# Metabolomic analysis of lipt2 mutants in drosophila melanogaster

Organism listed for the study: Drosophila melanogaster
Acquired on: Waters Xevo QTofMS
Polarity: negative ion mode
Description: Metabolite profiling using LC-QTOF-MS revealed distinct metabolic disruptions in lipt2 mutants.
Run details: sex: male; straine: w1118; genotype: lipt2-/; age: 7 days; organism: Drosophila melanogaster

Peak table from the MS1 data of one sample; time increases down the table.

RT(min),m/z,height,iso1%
8.70,191.094,3.8e1,-
8.73,129.022,3.0e1,-
8.76,217.002,5.1e1,-
8.76,158.988,4.0e1,-
8.80,181.067,3.4e1,-
8.84,247.038,1.1e2,-
8.87,191.091,4.6e1,-
8.92,142.975,1.1e2,-
8.93,115.040,4.0e1,-
8.94,158.992,4.4e1,-
8.98,132.947,3.2e1,-
9.27,217.008,5.0e1,-
9.35,128.959,3.3e1,-
9.36,217.004,4.5e1,-
9.42,426.020,1.1e3,14
9.42,463.975,1.6e2,-
9.42,70.947,6.0e1,-
9.42,853.044,4.2e1,-
9.43,499.955,4.7e1,-
9.45,499.948,4.1e1,-
9.53,182.045,1.6e2,-
9.56,155.071,5.7e1,-
9.64,128.959,3.4e1,-
9.69,187.060,4.1e1,-
9.75,217.002,4.4e1,-
9.83,143.033,1.7e2,-
9.87,99.045,4.7e1,-
9.89,158.991,4.6e1,-
9.95,464.101,5.3e1,-
10.03,129.092,6.6e1,-
10.05,173.082,4.9e1,-
10.09,462.060,5.5e1,-
10.09,217.003,4.5e1,-
10.17,217.006,4.0e1,-
10.24,157.992,3.5e1,-
10.38,112.986,3.0e1,-
10.41,128.960,3.8e1,-
10.44,158.990,4.9e1,-
10.44,132.947,3.6e1,-
10.45,72.945,3.1e1,-
10.46,181.070,3.1e1,-
10.50,154.086,5.7e1,-
10.59,217.003,3.5e1,-
10.60,188.035,7.0e1,-
10.67,175.099,7.7e1,-
10.67,132.945,3.1e1,-
10.68,175.096,8.9e1,-
10.75,128.960,3.1e1,-
10.81,158.987,4.4e1,-
10.88,217.006,3.1e1,-
10.92,272.113,5.1e1,-
10.94,121.030,4.9e1,-
10.94,173.081,3.4e1,-
10.95,165.019,1.3e2,-
11.03,238.892,1.3e2,-
11.10,156.075,4.1e1,-
11.11,111.082,1.0e2,14
11.11,129.057,5.5e1,-
11.11,181.072,3.3e1,-
11.13,244.156,6.6e1,20
11.13,129.054,5.8e1,-
11.14,155.071,2.7e2,-
11.14,280.131,8.9e1,17
11.21,158.990,5.2e1,-
11.32,156.990,4.7e2,-
11.35,197.811,3.4e1,-
11.37,183.033,3.7e1,-
11.38,129.056,6.8e1,-
11.39,181.073,3.5e1,-
11.46,157.087,3.2e2,10
11.48,170.082,1.2e2,13
11.51,543.945,1.0e2,-
11.51,195.812,8.1e1,-
11.52,505.988,4.5e2,-
11.52,197.809,9.6e1,-
11.52,199.805,4.1e1,-
11.53,217.108,3.5e1,-
11.57,72.945,4.0e1,-
11.58,155.070,4.0e1,-
11.60,171.066,3.6e1,-
11.63,157.993,3.3e1,-
11.67,313.216,5.4e1,-
11.73,170.082,8.0e1,-
11.81,112.984,3.6e1,-
11.85,155.069,3.6e1,-
11.93,203.129,1.3e2,-
11.97,128.959,4.1e1,-
12.00,158.989,5.1e1,-
12.13,170.082,9.0e1,-
12.13,240.124,4.0e1,-
12.14,288.111,6.4e1,-
12.16,192.066,4.5e1,-
12.16,181.072,3.6e1,-
12.23,233.044,3.1e1,-
12.49,187.098,5.4e1,-
12.56,132.946,3.4e1,-
12.56,264.137,3.3e1,-
12.58,135.044,4.4e2,11
12.58,217.045,3.5e1,-
12.65,158.992,3.5e1,-
12.68,887.401,3.5e1,69
12.71,101.024,6.2e1,-
12.73,272.111,5.0e1,-
12.74,209.080,6.7e1,-
12.74,230.141,4.8e1,-
12.76,181.070,3.3e1,-
12.77,155.070,5.0e1,-
13.05,209.083,6.2e1,-
13.06,209.079,4.9e1,-
13.08,186.116,3.8e1,-
13.13,240.125,3.9e1,-
13.18,168.988,5.0e2,-
13.18,212.977,4.4e2,-
13.18,115.076,3.9e1,-
13.19,426.965,3.0e1,-
13.22,157.994,4.0e1,-
13.24,128.959,4.8e1,-
13.33,119.037,3.6e1,-
13.39,163.075,2.4e2,-
13.40,189.055,3.3e1,-
13.46,128.958,4.5e1,-
13.48,159.102,1.5e2,-
13.48,89.024,3.1e1,-
13.50,158.990,4.3e1,-
13.53,229.145,4.6e1,-
13.55,191.033,5.0e1,-
13.72,158.991,4.8e1,-
13.72,128.959,4.7e1,-
13.72,181.071,3.4e1,-
13.80,141.016,3.8e2,-
13.80,127.001,1.3e2,-
13.87,142.975,1.5e2,-
13.89,59.015,1.8e2,-
13.96,158.989,3.3e1,-
14.00,375.262,3.9e1,-
14.01,373.262,9.9e1,-
14.02,397.301,4.9e1,-
14.03,264.137,7.9e1,-
14.03,391.113,5.2e1,-
14.03,156.101,5.1e1,-
14.03,153.056,5.1e1,-
14.03,415.160,4.2e1,-
14.04,288.182,3.1e1,-
14.10,241.154,4.1e1,-
14.11,130.943,3.2e1,-
14.14,127.076,4.2e1,-
14.16,130.947,3.2e1,-
14.20,435.107,1.3e2,18
14.21,262.978,1.2e2,-
14.25,242.141,1.3e2,-
14.27,198.149,5.2e1,-
14.29,226.144,3.3e2,-
14.29,159.045,1.4e2,13
14.29,73.030,1.3e2,-
14.29,258.138,8.9e1,-
14.29,101.024,7.4e1,-
14.30,227.141,7.9e1,-
14.31,272.188,3.8e1,-
14.32,267.101,1.5e2,14
14.32,182.990,4.1e1,-
14.34,142.975,6.1e1,-
14.34,129.092,4.3e1,-
14.36,240.160,9.9e1,-
14.36,219.044,3.0e1,-
14.37,241.147,4.5e1,-
14.38,268.155,4.6e1,-
14.41,244.158,5.7e1,-
14.41,156.101,5.2e1,-
14.45,208.101,1.2e2,-
14.45,209.083,1.2e2,-
14.46,318.908,1.2e2,-
14.46,312.973,5.9e1,-
14.46,268.986,4.9e1,-
14.48,316.905,6.8e1,-
14.48,229.146,3.8e1,-
14.48,202.094,3.2e1,-
14.51,228.157,3.8e1,-
14.51,209.156,3.3e1,-
14.52,226.144,3.9e1,-
14.52,282.175,3.2e1,-
14.53,299.234,1.1e2,-
14.53,156.105,3.2e1,-
14.56,141.092,1.2e3,10
14.56,187.134,1.0e3,10
14.56,177.092,7.4e1,-
14.56,223.110,5.2e1,-
14.57,501.074,5.8e1,-
14.57,342.196,5.6e1,-
14.58,143.108,7.3e2,11
14.59,72.945,7.4e1,-
14.59,362.967,7.4e1,-
14.59,70.948,7.1e1,-
14.59,272.189,4.9e1,-
14.60,451.271,3.4e1,-
14.63,329.234,1.7e2,28
14.63,365.210,1.3e2,27
14.63,349.191,1.1e2,-
14.63,351.037,4.1e1,-
14.63,351.185,4.0e1,-
14.63,202.097,3.5e1,-
